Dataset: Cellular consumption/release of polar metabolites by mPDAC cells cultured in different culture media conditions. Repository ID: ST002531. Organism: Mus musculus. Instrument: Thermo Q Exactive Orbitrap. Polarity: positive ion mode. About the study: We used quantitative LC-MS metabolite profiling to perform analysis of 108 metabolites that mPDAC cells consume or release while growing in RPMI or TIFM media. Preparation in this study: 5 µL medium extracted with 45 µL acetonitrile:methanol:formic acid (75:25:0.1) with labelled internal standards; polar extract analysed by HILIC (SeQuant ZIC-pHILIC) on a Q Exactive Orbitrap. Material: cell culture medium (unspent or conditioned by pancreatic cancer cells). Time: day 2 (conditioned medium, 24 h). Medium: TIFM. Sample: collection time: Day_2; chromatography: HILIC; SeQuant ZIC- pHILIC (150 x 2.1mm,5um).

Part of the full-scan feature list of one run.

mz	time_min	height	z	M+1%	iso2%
83.061	0.35	1.3e6	-	-	-
104.071	0.41	4.1e6	-	-	-
104.071	0.49	4.2e6	-	-	-
83.061	0.55	1.4e6	-	-	-
104.071	0.71	4.1e6	-	-	-
83.061	0.83	1.4e6	-	-	-
104.071	0.99	4.5e6	-	-	-
83.061	1.22	1.3e6	-	-	-
130.159	1.22	1.0e6	-	-	-
83.061	1.38	1.3e6	-	-	-
104.071	1.46	4.7e6	-	-	-
104.071	1.58	5.2e6	-	-	-
81.045	1.58	1.2e6	-	-	-
88.076	1.58	1.0e6	-	-	-
934.642	1.80	2.9e6	1	62	17
950.636	1.80	1.0e6	1	71	-
654.333	1.82	3.8e7	1	36	9
680.481	1.82	1.6e7	1	46	11
673.672	1.82	3.3e6	-	-	-
637.306	1.82	2.5e6	1	37	12
784.689	1.82	2.1e6	-	-	-
677.703	1.82	2.1e6	-	-	-
72.703	1.82	1.9e6	-	-	-
647.666	1.82	1.8e6	-	-	-
660.578	1.82	1.6e6	1	52	-
669.642	1.82	1.5e6	-	-	-
645.650	1.82	1.4e6	-	-	-
492.325	1.82	1.4e6	-	-	-
419.316	1.82	1.4e6	-	-	-
754.650	1.82	1.4e6	-	-	-
753.639	1.82	1.2e6	-	-	-
812.615	1.82	1.1e6	-	-	-
621.311	1.82	1.1e6	1	42	-
424.004	1.82	1.1e6	-	-	-
638.338	1.84	1.1e7	1	40	9
532.441	1.84	1.0e7	-	-	-
779.645	1.84	9.4e6	1	20	-
811.700	1.84	6.8e6	1	30	-
785.692	1.84	6.3e6	1	11	20
536.167	1.84	4.4e6	-	-	-
809.684	1.84	3.9e6	-	-	-
778.642	1.84	3.6e6	-	-	-
671.657	1.84	3.4e6	-	-	-
815.730	1.84	2.7e6	-	-	-
537.168	1.84	2.6e6	-	-	-
675.687	1.84	2.5e6	1	21	-
663.455	1.84	2.2e6	1	44	-
538.165	1.84	1.6e6	1	44	-
807.670	1.84	1.5e6	1	63	-
502.318	1.84	1.4e6	-	-	-
768.657	1.84	1.2e6	-	-	-
810.558	1.84	1.2e6	-	-	-
777.632	1.84	1.1e6	-	-	-
628.551	1.84	1.1e6	1	44	-
826.718	1.86	4.8e7	1	19	-
821.684	1.86	1.0e7	-	-	-
391.285	1.86	4.3e6	1	29	-
610.185	1.86	2.6e6	1	60	36
810.601	1.86	2.5e6	-	-	-
586.542	1.86	2.4e6	1	38	-
91.857	1.86	2.1e6	-	-	-
895.705	1.86	1.8e6	-	-	-
684.204	1.86	1.4e6	1	68	37
359.316	1.86	1.2e6	-	-	-
480.317	1.86	1.0e6	-	-	-
824.703	1.88	6.4e7	1	25	-
822.687	1.88	3.6e7	1	56	-
828.734	1.88	2.6e7	-	-	-
798.696	1.88	2.5e7	1	27	-
742.638	1.88	1.7e7	1	46	13
796.680	1.88	1.4e7	1	56	-
830.749	1.88	6.0e6	1	7	11
813.715	1.88	5.9e6	1	18	-
781.661	1.88	5.1e6	1	29	-
634.454	1.88	4.4e6	1	44	13
722.506	1.88	3.1e6	1	41	-
800.652	1.88	2.9e6	-	-	-
91.633	1.88	2.8e6	-	-	-
794.666	1.88	2.5e6	-	-	-
760.585	1.88	2.4e6	1	53	18
548.303	1.88	2.1e6	1	47	-
766.532	1.88	1.8e6	1	54	-
758.222	1.88	1.4e6	1	55	42
91.409	1.88	1.3e6	-	-	-
832.241	1.88	1.2e6	-	-	-
92.081	1.88	1.2e6	-	-	-
91.631	1.88	1.1e6	-	-	-
782.570	1.88	1.0e6	-	-	-
755.654	1.90	5.1e6	1	14	-
546.402	1.90	4.3e6	1	35	-
590.428	1.90	4.2e6	1	38	13
678.479	1.90	3.7e6	1	40	-
770.672	1.90	2.7e6	1	17	-
820.681	1.90	2.3e6	-	-	-
810.696	1.90	2.0e6	-	-	-
414.323	1.90	1.6e6	1	28	-
772.688	1.90	1.2e6	-	-	-
159.512	1.90	1.1e6	-	-	-
793.662	1.90	1.1e6	-	-	-
88.743	1.90	1.0e6	-	-	-
800.711	1.92	2.0e7	1	7	12
741.641	1.92	4.5e6	-	-	-
502.375	1.92	4.1e6	1	38	-
811.605	1.92	1.4e6	-	-	-
482.406	1.92	1.0e6	-	-	-
795.676	1.94	4.1e6	-	-	-
533.445	1.94	3.3e6	-	-	-
394.354	1.94	2.8e6	-	-	-
458.349	1.94	2.7e6	-	-	-
422.349	1.94	2.3e6	1	24	-
799.744	1.94	1.9e6	-	-	-
450.380	1.94	1.5e6	-	-	-
355.285	1.94	1.3e6	-	-	-
788.616	1.94	1.3e6	1	60	-
375.312	1.94	1.0e6	-	-	-
714.606	1.96	6.8e7	1	44	12
768.539	1.96	4.3e6	1	51	-
783.676	1.96	4.1e6	-	-	-
79.400	1.96	2.7e6	-	-	-
350.327	1.96	2.6e6	-	-	-
829.745	1.96	2.2e6	-	-	-
757.669	1.96	2.0e6	-	-	-
438.380	1.96	1.9e6	1	29	-
373.296	1.96	1.7e6	-	-	-
79.511	1.96	1.3e6	-	-	-
380.338	1.96	1.1e6	1	30	-
713.610	1.98	1.6e7	-	-	-
376.260	1.98	1.4e7	-	-	-
348.312	1.98	4.9e6	1	27	-
704.585	1.98	3.9e6	-	-	-
76.285	1.98	3.2e6	-	-	-
614.573	1.98	1.7e6	1	45	-
313.274	1.98	1.5e6	1	22	-
692.533	1.98	1.3e6	-	-	-
393.287	2.00	1.0e8	1	23	3
390.322	2.00	8.9e6	1	24	-
376.343	2.00	3.5e6	-	-	-
732.617	2.00	2.7e6	1	49	-
703.575	2.00	2.2e6	-	-	-
793.758	2.00	1.5e6	-	-	-
679.570	2.00	1.2e6	1	50	-
686.575	2.02	8.2e7	1	44	-
432.239	2.02	4.2e7	1	25	4
415.212	2.02	2.3e7	1	28	5
719.562	2.02	2.6e6	1	58	-
331.285	2.02	2.4e6	-	-	-
374.308	2.02	1.4e6	-	-	-
651.538	2.04	2.0e6	1	47	-
405.211	2.04	1.5e6	-	-	-
404.221	2.04	1.5e6	-	-	-
76.397	2.04	1.5e6	-	-	-
705.588	2.04	1.4e6	-	-	-
362.291	2.04	1.3e6	1	31	-
306.301	2.04	1.1e6	-	-	-
657.547	2.04	1.1e6	-	-	-
685.578	2.05	1.9e7	-	-	-
377.264	2.05	3.3e6	-	-	-
691.530	2.05	2.8e6	-	-	-
336.312	2.05	2.0e6	-	-	-
658.544	2.07	4.0e6	1	39	10
76.285	2.07	3.4e6	-	-	-
770.502	2.07	2.2e6	1	50	-
437.194	2.07	1.2e6	-	-	-
404.208	2.09	6.1e6	-	-	-
387.181	2.09	1.7e6	1	28	-
292.286	2.09	1.5e6	-	-	-
449.350	2.09	1.3e6	-	-	-
279.160	2.11	1.3e6	-	-	-
524.373	2.15	2.1e6	1	39	-
496.341	2.19	3.9e6	1	31	7
452.286	2.21	2.2e6	-	-	-
522.357	2.21	1.9e6	1	30	-
228.196	2.21	1.7e6	1	17	-
344.229	2.39	2.0e6	1	19	-
244.191	2.39	1.1e6	-	-	-
410.327	2.41	1.1e6	1	29	-
300.202	2.45	3.8e6	1	12	-
192.160	2.49	4.6e7	1	9	-
256.176	2.49	6.1e6	1	10	1
239.149	2.49	4.9e6	1	9	-
299.150	2.49	2.2e6	1	17	-
174.149	2.49	1.8e6	1	9	-
316.176	2.49	1.5e6	1	16	-
321.132	2.49	1.3e6	1	18	-
239.140	2.51	5.0e6	1	12	-
256.166	2.51	1.3e6	1	15	-
195.123	2.53	4.0e6	1	9	-
212.150	2.53	1.9e6	1	8	-
105.043	2.53	1.0e6	-	-	-
353.267	2.55	1.6e6	1	23	-
381.298	2.55	1.2e6	1	24	-
212.096	2.57	1.2e7	1	7	4
202.181	2.61	1.7e6	-	-	-
336.361	2.61	1.3e6	-	-	-
171.113	2.65	5.3e6	-	-	-
190.108	2.65	2.5e6	-	-	-
332.332	2.65	1.3e6	-	-	-
181.027	2.73	1.3e6	1	5	-
104.071	2.75	8.1e6	-	-	-
198.053	2.75	2.1e6	1	5	-
